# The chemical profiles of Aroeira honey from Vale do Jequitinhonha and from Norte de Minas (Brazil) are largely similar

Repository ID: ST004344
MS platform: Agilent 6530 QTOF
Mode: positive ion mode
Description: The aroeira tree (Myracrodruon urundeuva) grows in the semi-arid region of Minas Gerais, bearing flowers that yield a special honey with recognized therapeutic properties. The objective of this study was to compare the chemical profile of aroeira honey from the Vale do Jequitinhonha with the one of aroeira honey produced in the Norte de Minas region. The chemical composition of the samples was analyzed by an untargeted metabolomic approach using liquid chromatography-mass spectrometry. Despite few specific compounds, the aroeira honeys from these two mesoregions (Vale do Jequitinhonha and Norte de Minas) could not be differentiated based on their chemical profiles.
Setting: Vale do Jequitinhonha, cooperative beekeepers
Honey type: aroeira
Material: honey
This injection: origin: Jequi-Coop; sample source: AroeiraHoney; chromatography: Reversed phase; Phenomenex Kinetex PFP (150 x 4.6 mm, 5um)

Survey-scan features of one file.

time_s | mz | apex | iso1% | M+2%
223 | 314.086 | 3.6e3 | 16 | -
223 | 146.082 | 1.1e3 | - | -
223 | 137.046 | 2.3e3 | - | -
223 | 316.995 | 1.5e3 | - | -
223 | 234.148 | 1.1e3 | - | -
223 | 134.944 | 9.7e2 | - | -
224 | 441.805 | 1.0e3 | - | -
224 | 124.896 | 1.0e3 | - | -
225 | 174.993 | 1.2e3 | - | -
225 | 130.029 | 9.4e2 | - | -
227 | 110.072 | 1.4e3 | - | -
227 | 142.949 | 1.1e3 | - | -
228 | 109.944 | 2.2e3 | - | -
228 | 105.033 | 1.2e3 | - | -
228 | 121.029 | 3.9e3 | - | -
228 | 297.240 | 3.8e3 | 20 | -
228 | 329.173 | 2.9e3 | 21 | -
228 | 279.160 | 2.5e3 | - | -
228 | 315.158 | 2.5e3 | - | -
228 | 161.060 | 2.4e3 | - | -
228 | 273.184 | 1.9e3 | - | -
228 | 135.080 | 1.5e3 | - | -
228 | 579.295 | 1.4e3 | - | -
228 | 125.928 | 1.4e3 | - | -
228 | 109.101 | 1.4e3 | - | -
228 | 261.043 | 1.4e3 | - | -
228 | 313.179 | 1.3e3 | - | -
228 | 392.288 | 1.3e3 | - | -
228 | 245.079 | 1.1e3 | - | -
228 | 275.239 | 1.1e3 | - | -
228 | 325.271 | 1.0e3 | - | -
228 | 271.208 | 9.9e2 | - | -
229 | 122.097 | 3.0e3 | - | -
229 | 179.071 | 1.4e3 | - | -
229 | 271.261 | 1.3e3 | - | -
229 | 259.202 | 9.4e2 | - | -
229 | 394.303 | 1.4e3 | - | -
229 | 943.991 | 1.3e3 | - | -
229 | 219.045 | 9.6e2 | - | -
230 | 167.033 | 1.9e3 | - | -
230 | 170.997 | 1.5e3 | - | -
230 | 133.066 | 1.1e3 | - | -
230 | 371.318 | 1.1e3 | - | -
230 | 255.270 | 9.3e2 | - | -
230 | 186.970 | 9.8e2 | - | -
230 | 134.944 | 9.7e2 | - | -
231 | 100.957 | 1.7e3 | - | -
231 | 216.123 | 1.4e3 | - | -
231 | 126.949 | 1.3e3 | - | -
231 | 179.073 | 1.4e3 | - | -
231 | 161.095 | 1.0e3 | - | -
232 | 393.298 | 3.0e3 | - | -
232 | 116.071 | 2.1e3 | - | -
232 | 414.271 | 2.1e3 | - | -
232 | 152.980 | 1.5e3 | - | -
232 | 141.959 | 1.4e3 | - | -
232 | 129.055 | 1.1e3 | - | -
233 | 234.149 | 9.9e2 | - | -
234 | 339.128 | 3.2e3 | - | -
234 | 113.034 | 1.5e3 | - | -
234 | 145.050 | 1.2e3 | - | -
234 | 167.035 | 1.4e3 | - | -
234 | 250.086 | 1.2e3 | - | -
234 | 144.101 | 1.1e3 | - | -
235 | 114.949 | 1.2e3 | - | -
236 | 130.050 | 2.5e3 | - | -
236 | 134.940 | 9.7e2 | - | -
236 | 353.303 | 1.4e3 | 35 | -
236 | 158.998 | 1.3e3 | - | -
236 | 167.999 | 9.2e2 | - | -
237 | 152.903 | 2.1e3 | - | -
237 | 122.053 | 1.1e3 | - | -
238 | 137.047 | 2.3e3 | - | -
238 | 316.994 | 1.1e3 | - | -
238 | 134.943 | 1.6e3 | - | -
238 | 419.319 | 1.0e3 | - | -
238 | 110.033 | 9.9e2 | - | -
238 | 316.999 | 9.8e2 | - | -
239 | 193.931 | 1.1e3 | - | -
239 | 122.967 | 2.3e3 | - | -
239 | 125.928 | 1.4e3 | - | -
239 | 245.081 | 1.2e3 | - | -
240 | 122.098 | 3.0e3 | - | -
240 | 109.944 | 1.9e3 | - | -
240 | 315.160 | 1.8e3 | - | -
240 | 441.299 | 1.3e3 | - | -
240 | 106.971 | 9.9e2 | - | -
241 | 140.957 | 2.0e3 | - | -
241 | 151.027 | 1.2e3 | - | -
241 | 303.148 | 9.4e2 | - | -
241 | 315.156 | 1.8e3 | - | -
241 | 329.173 | 1.6e3 | - | -
242 | 419.315 | 9.8e2 | - | -
243 | 185.042 | 9.7e2 | - | -
243 | 104.009 | 1.3e3 | - | -
243 | 255.271 | 9.7e2 | - | -
244 | 180.974 | 9.4e2 | - | -
244 | 166.958 | 1.4e3 | - | -
244 | 943.992 | 9.6e2 | - | -
245 | 276.142 | 1.2e3 | - | -
245 | 193.930 | 1.2e3 | - | -
245 | 392.287 | 1.1e3 | - | -
245 | 158.996 | 1.1e3 | - | -
245 | 244.942 | 1.6e3 | - | -
246 | 154.973 | 1.1e3 | - | -
246 | 114.066 | 9.5e2 | - | -
246 | 241.944 | 2.2e3 | - | -
246 | 141.959 | 1.3e3 | - | -
247 | 102.128 | 1.1e3 | - | -
247 | 129.054 | 1.0e3 | - | -
247 | 122.056 | 1.0e3 | - | -
247 | 170.996 | 1.5e3 | - | -
248 | 407.116 | 1.1e3 | - | -
249 | 113.033 | 1.2e3 | - | -
249 | 254.995 | 1.2e3 | - | -
249 | 126.952 | 1.0e3 | - | -
249 | 207.032 | 9.6e2 | - | -
249 | 282.134 | 9.5e2 | - | -
250 | 391.285 | 3.5e3 | - | -
250 | 109.944 | 1.8e3 | - | -
250 | 110.073 | 1.3e3 | - | -
251 | 315.156 | 1.3e3 | - | -
251 | 126.968 | 1.2e3 | - | -
251 | 124.040 | 9.9e2 | - | -
251 | 276.146 | 1.3e3 | - | -
251 | 216.124 | 1.0e3 | - | -
252 | 392.288 | 1.2e3 | - | -
252 | 157.009 | 1.1e3 | - | -
252 | 234.148 | 9.3e2 | - | -
253 | 138.964 | 2.8e3 | - | -
254 | 121.028 | 2.2e3 | - | -
254 | 156.981 | 2.0e3 | - | -
254 | 127.074 | 1.0e3 | - | -
255 | 419.314 | 1.1e3 | - | -
255 | 110.071 | 2.2e3 | - | -
255 | 140.958 | 2.0e3 | - | -
255 | 114.946 | 9.5e2 | - | -
256 | 141.003 | 9.3e2 | - | -
257 | 110.010 | 1.3e3 | - | -
258 | 353.302 | 1.0e3 | - | -
258 | 174.993 | 9.6e2 | - | -
259 | 134.893 | 1.7e3 | - | -
259 | 250.087 | 1.4e3 | - | -
259 | 126.949 | 1.0e3 | - | -
259 | 120.908 | 1.0e3 | - | -
259 | 124.896 | 1.1e3 | - | -
259 | 144.102 | 1.0e3 | - | -
260 | 441.803 | 1.3e3 | - | -
260 | 127.071 | 1.1e3 | - | -
260 | 134.943 | 9.6e2 | - | -
260 | 129.054 | 1.2e3 | - | -
260 | 382.150 | 1.0e3 | - | -
261 | 236.151 | 1.6e3 | - | -
262 | 180.975 | 1.2e3 | - | -
262 | 157.011 | 9.4e2 | - | -
263 | 166.959 | 1.7e3 | - | -
264 | 122.096 | 2.7e3 | - | -
264 | 109.945 | 2.2e3 | - | -
264 | 125.928 | 1.5e3 | - | -
264 | 124.038 | 1.2e3 | - | -
264 | 245.075 | 1.1e3 | - | -
264 | 105.034 | 1.0e3 | - | -
265 | 232.134 | 3.1e3 | - | -
265 | 329.172 | 1.6e3 | - | -
265 | 316.994 | 1.0e3 | - | -
265 | 255.270 | 9.2e2 | - | -
265 | 149.060 | 1.8e3 | - | -
265 | 218.141 | 1.0e3 | - | -
266 | 132.103 | 1.1e3 | - | -
267 | 100.932 | 2.4e3 | - | -
267 | 167.036 | 1.9e3 | - | -
268 | 170.995 | 1.2e3 | - | -
268 | 116.070 | 9.4e2 | - | -
269 | 301.198 | 9.5e2 | - | -
269 | 179.069 | 1.1e3 | - | -
269 | 122.053 | 1.0e3 | - | -
270 | 167.034 | 2.1e3 | - | -
270 | 122.056 | 1.2e3 | - | -
271 | 161.060 | 1.7e3 | - | -
271 | 146.061 | 1.5e3 | - | -
272 | 152.981 | 1.5e3 | - | -
272 | 244.944 | 1.5e3 | - | -
272 | 116.931 | 1.4e3 | - | -
272 | 135.044 | 1.1e3 | - | -
273 | 170.997 | 1.4e3 | - | -
273 | 141.004 | 1.3e3 | - | -
274 | 175.919 | 1.3e3 | - | -
274 | 115.040 | 1.0e3 | - | -
274 | 122.967 | 2.2e3 | - | -
274 | 109.944 | 1.8e3 | - | -
274 | 297.240 | 1.2e3 | - | -
274 | 273.181 | 1.1e3 | - | -
275 | 125.928 | 1.3e3 | - | -
276 | 124.040 | 1.2e3 | - | -
276 | 113.060 | 1.2e3 | - | -
276 | 328.128 | 1.2e3 | - | -
276 | 152.984 | 1.1e3 | - | -
276 | 145.049 | 1.0e3 | - | -
277 | 158.995 | 9.2e2 | - | -
277 | 126.968 | 1.1e3 | - | -
277 | 140.987 | 9.2e2 | - | -
278 | 142.907 | 1.6e3 | - | -
278 | 122.053 | 1.1e3 | - | -
278 | 295.164 | 9.4e2 | - | -
278 | 419.316 | 1.3e3 | 34 | -
278 | 134.941 | 1.0e3 | - | -
278 | 329.175 | 9.9e2 | - | -
278 | 115.931 | 9.5e2 | - | -
279 | 112.956 | 1.8e3 | - | -
279 | 300.148 | 1.2e3 | - | -
280 | 100.957 | 1.7e3 | - | -
280 | 141.957 | 9.7e2 | - | -
280 | 160.134 | 1.3e3 | - | -
281 | 137.065 | 1.9e3 | - | -
281 | 104.108 | 9.6e2 | - | -
281 | 244.942 | 1.7e3 | - | -
281 | 193.931 | 1.2e3 | - | -
282 | 230.140 | 2.1e3 | - | -
282 | 126.950 | 1.2e3 | - | -
282 | 207.033 | 1.0e3 | - | -
282 | 134.943 | 1.2e3 | - | -
283 | 441.801 | 1.1e3 | - | -
283 | 219.048 | 1.0e3 | - | -
283 | 371.317 | 1.0e3 | - | -
284 | 140.957 | 1.8e3 | - | -
284 | 204.056 | 1.0e3 | - | -
284 | 121.030 | 3.6e3 | - | -
284 | 122.096 | 2.9e3 | - | -
284 | 297.240 | 1.8e3 | - | -
284 | 109.943 | 1.6e3 | - | -
284 | 125.928 | 1.5e3 | - | -
284 | 234.149 | 1.3e3 | - | -
284 | 315.158 | 1.2e3 | - | -
284 | 295.158 | 1.1e3 | - | -
285 | 255.269 | 9.2e2 | - | -
285 | 111.045 | 1.6e3 | - | -
286 | 141.003 | 1.2e3 | - | -
286 | 316.996 | 1.1e3 | - | -
286 | 161.062 | 2.0e3 | - | -
287 | 194.083 | 1.1e3 | - | -
287 | 392.287 | 1.0e3 | - | -
288 | 179.070 | 9.8e2 | - | -
289 | 308.114 | 3.8e3 | 28 | -
289 | 300.145 | 2.4e3 | - | -
289 | 273.185 | 1.2e3 | - | -
289 | 265.024 | 1.4e3 | - | -
290 | 366.117 | 2.5e3 | 35 | -
290 | 298.129 | 1.5e3 | - | -
290 | 148.039 | 1.5e3 | - | -
291 | 128.049 | 1.4e3 | - | -
291 | 353.302 | 1.2e3 | - | -
291 | 219.075 | 1.1e3 | - | -
291 | 250.089 | 9.3e2 | - | -
291 | 237.088 | 3.9e3 | - | -
291 | 280.119 | 2.8e3 | - | -
291 | 138.091 | 1.1e3 | - | -
292 | 122.096 | 2.7e3 | - | -
292 | 279.159 | 2.4e3 | - | -
292 | 329.172 | 1.7e3 | - | -
292 | 297.242 | 1.5e3 | - | -
292 | 109.944 | 1.4e3 | - | -
292 | 315.155 | 1.4e3 | - | -
292 | 441.298 | 1.1e3 | - | -
292 | 114.066 | 9.9e2 | - | -
292 | 144.981 | 9.3e2 | - | -
293 | 236.149 | 1.6e3 | - | -
293 | 392.289 | 1.1e3 | - | -
294 | 154.975 | 1.1e3 | - | -
294 | 174.991 | 1.1e3 | - | -
294 | 102.944 | 1.0e3 | - | -
294 | 207.033 | 1.0e3 | - | -
295 | 346.140 | 1.3e3 | - | -
295 | 943.994 | 1.1e3 | - | -
295 | 127.073 | 1.2e3 | - | -
295 | 425.192 | 1.0e3 | - | -
296 | 132.102 | 2.1e3 | - | -
296 | 137.060 | 3.1e3 | - | -
296 | 234.149 | 1.1e3 | - | -
297 | 110.069 | 1.6e3 | - | -
297 | 122.068 | 1.1e3 | - | -
297 | 194.082 | 9.9e2 | - | -
298 | 236.152 | 9.9e2 | - | -
299 | 243.941 | 9.7e2 | - | -
299 | 126.967 | 9.6e2 | - | -
299 | 329.085 | 3.5e3 | 21 | -
299 | 118.066 | 3.4e3 | - | -
299 | 120.053 | 2.5e3 | - | -
299 | 441.803 | 1.4e3 | 46 | -
300 | 107.050 | 2.6e3 | - | -
300 | 144.102 | 1.5e3 | - | -
300 | 117.057 | 1.1e3 | - | -
300 | 109.065 | 2.2e3 | - | -
300 | 108.081 | 1.0e3 | - | -
301 | 365.107 | 2.2e3 | - | -
301 | 152.903 | 1.8e3 | - | -
301 | 110.071 | 1.5e3 | - | -
301 | 220.030 | 1.5e3 | - | -
301 | 204.062 | 1.2e3 | - | -
301 | 170.997 | 9.6e2 | - | -
301 | 137.060 | 3.6e3 | - | -
301 | 295.161 | 1.5e3 | - | -
301 | 122.025 | 9.9e2 | - | -
302 | 282.134 | 3.6e3 | 24 | -
302 | 103.055 | 2.0e3 | - | -
302 | 167.062 | 9.4e2 | - | -
302 | 226.045 | 1.1e3 | - | -
303 | 297.241 | 1.4e3 | - | -
303 | 329.177 | 1.2e3 | - | -
303 | 122.056 | 1.0e3 | - | -
303 | 216.124 | 9.6e2 | - | -
304 | 137.964 | 1.3e3 | - | -
305 | 114.950 | 1.3e3 | - | -
305 | 126.949 | 9.4e2 | - | -
306 | 248.150 | 1.7e3 | - | -
306 | 109.944 | 1.0e3 | - | -
306 | 113.059 | 9.2e2 | - | -
306 | 250.166 | 1.9e3 | - | -
307 | 161.063 | 1.7e3 | - | -
307 | 167.035 | 1.4e3 | - | -
307 | 280.120 | 1.3e3 | - | -
307 | 124.967 | 9.9e2 | - | -
307 | 234.148 | 9.6e2 | - | -
307 | 158.153 | 9.2e2 | - | -
308 | 194.083 | 1.0e3 | - | -
308 | 230.140 | 3.6e3 | - | -
308 | 258.134 | 3.4e3 | - | -
308 | 179.070 | 1.0e3 | - | -
308 | 120.908 | 9.3e2 | - | -
309 | 140.955 | 1.4e3 | - | -
309 | 301.189 | 1.1e3 | - | -
310 | 278.151 | 1.4e3 | - | -
310 | 229.156 | 4.0e3 | - | -
310 | 295.159 | 2.3e3 | - | -
310 | 193.930 | 1.3e3 | - | -
311 | 232.135 | 2.8e3 | - | -
311 | 194.118 | 1.3e3 | - | -
311 | 412.216 | 1.7e3 | - | -
312 | 316.139 | 1.3e3 | - | -
312 | 189.067 | 1.2e3 | - | -
313 | 506.187 | 3.1e3 | 31 | -
313 | 300.144 | 2.0e3 | - | -
313 | 273.184 | 9.2e2 | - | -
314 | 122.970 | 1.4e3 | - | -
314 | 154.977 | 9.5e2 | - | -
314 | 140.986 | 9.3e2 | - | -
315 | 248.152 | 1.6e3 | - | -
315 | 216.945 | 1.0e3 | - | -
316 | 128.951 | 3.4e3 | 12 | -
316 | 157.007 | 1.4e3 | - | -
317 | 150.092 | 3.0e3 | - | -
317 | 300.146 | 1.7e3 | - | -
317 | 166.961 | 1.2e3 | - | -
317 | 158.060 | 1.4e3 | - | -
317 | 296.113 | 1.1e3 | - | -
318 | 130.065 | 1.4e3 | - | -
318 | 175.087 | 1.3e3 | - | -
319 | 132.046 | 9.2e2 | - | -
319 | 419.316 | 1.5e3 | - | -
319 | 142.907 | 9.2e2 | - | -
320 | 308.111 | 1.2e3 | - | -
320 | 114.949 | 1.2e3 | - | -
320 | 160.075 | 9.3e2 | - | -
321 | 414.270 | 1.7e3 | - | -
322 | 109.943 | 1.6e3 | - | -
322 | 297.241 | 1.5e3 | - | -
322 | 244.944 | 1.3e3 | - | -
322 | 353.302 | 1.2e3 | - | -
322 | 223.097 | 9.7e2 | - | -
322 | 273.186 | 9.4e2 | - | -
322 | 122.097 | 3.1e3 | - | -
322 | 315.158 | 1.7e3 | - | -
322 | 303.148 | 9.9e2 | - | -
322 | 133.067 | 9.7e2 | - | -
322 | 313.175 | 9.3e2 | - | -
323 | 174.991 | 1.0e3 | - | -
323 | 924.014 | 9.4e2 | - | -
324 | 214.144 | 1.1e3 | - | -
324 | 148.072 | 1.1e3 | - | -
324 | 121.029 | 2.2e3 | - | -
324 | 234.154 | 1.4e3 | - | -
324 | 219.077 | 9.6e2 | - | -
324 | 300.147 | 9.5e2 | - | -
325 | 365.111 | 1.3e3 | - | -
325 | 178.097 | 1.3e3 | - | -
325 | 316.995 | 1.1e3 | - | -
326 | 237.087 | 4.0e3 | - | -
326 | 128.049 | 1.6e3 | - | -
326 | 118.065 | 1.3e3 | - | -
326 | 122.054 | 1.1e3 | - | -
326 | 142.123 | 1.1e3 | - | -
326 | 219.074 | 1.0e3 | - | -
326 | 182.997 | 2.4e3 | - | -
326 | 241.155 | 2.3e3 | - | -
326 | 329.176 | 1.3e3 | - | -
326 | 175.920 | 1.2e3 | - | -
326 | 259.069 | 1.0e3 | - | -
326 | 164.985 | 1.0e3 | - | -
326 | 265.021 | 1.0e3 | - | -
326 | 198.933 | 9.6e2 | - | -
327 | 308.114 | 1.4e3 | - | -
